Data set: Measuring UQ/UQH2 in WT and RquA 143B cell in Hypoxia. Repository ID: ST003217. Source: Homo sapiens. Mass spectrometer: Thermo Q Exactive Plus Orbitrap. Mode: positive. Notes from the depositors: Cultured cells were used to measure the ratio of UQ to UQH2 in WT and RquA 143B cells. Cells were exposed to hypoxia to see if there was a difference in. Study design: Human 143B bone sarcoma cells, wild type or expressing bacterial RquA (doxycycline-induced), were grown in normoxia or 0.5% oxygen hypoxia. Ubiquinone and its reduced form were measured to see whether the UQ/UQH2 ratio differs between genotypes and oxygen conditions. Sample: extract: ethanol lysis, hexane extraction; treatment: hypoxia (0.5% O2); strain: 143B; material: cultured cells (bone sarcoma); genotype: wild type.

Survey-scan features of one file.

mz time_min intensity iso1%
811.066 9.72 1.6e5 -
853.498 9.72 3.4e5 -
789.039 9.72 2.9e5 -
832.607 9.72 2.2e5 -
808.069 9.72 2.2e5 -
830.602 9.72 1.7e5 -
891.535 9.72 4.2e5 60
783.054 9.72 2.8e5 -
782.053 9.72 2.8e5 -
852.504 9.72 2.7e5 -
861.494 9.72 2.2e5 -
788.059 9.72 2.0e5 -
833.607 9.72 2.0e5 -
781.046 9.72 1.7e5 -
777.042 9.72 1.6e5 94
809.084 9.72 3.4e5 78
877.539 9.72 3.0e5 66
804.064 9.72 2.2e5 -
837.500 9.72 2.1e5 85
857.500 9.72 1.7e5 -
769.050 9.72 1.7e5 -
863.494 9.73 4.2e5 86
890.526 9.73 3.8e5 -
849.504 9.73 3.1e5 79
795.060 9.73 3.0e5 -
862.507 9.73 2.6e5 -
876.523 9.73 2.5e5 -
888.508 9.73 2.2e5 -
901.515 9.73 2.1e5 -
875.526 9.73 2.1e5 54
803.496 9.73 2.1e5 -
871.522 9.73 1.7e5 -
854.494 9.73 2.3e5 -
846.490 9.73 1.8e5 -
889.519 9.73 3.6e5 -
848.489 9.73 2.9e5 -
775.033 9.73 2.8e5 -
835.487 9.73 1.8e5 -
807.061 9.73 1.8e5 -
839.509 9.73 1.6e5 -
879.520 9.73 1.8e5 -
841.503 9.73 1.8e5 -
867.512 9.73 1.6e5 82
856.499 9.73 1.8e5 -
805.460 9.73 1.7e5 61
867.525 9.73 1.7e5 -
870.508 9.73 1.7e5 -
887.528 9.73 1.7e5 -
870.525 9.74 1.9e5 -
860.500 9.74 1.8e5 -
819.602 9.74 1.9e5 -
882.507 9.74 1.7e5 54
861.496 9.74 1.9e5 -
855.497 9.74 1.7e5 -
873.504 9.74 1.7e5 83
843.678 9.75 1.6e5 -
750.536 9.75 3.8e5 -
722.607 9.75 2.0e5 -
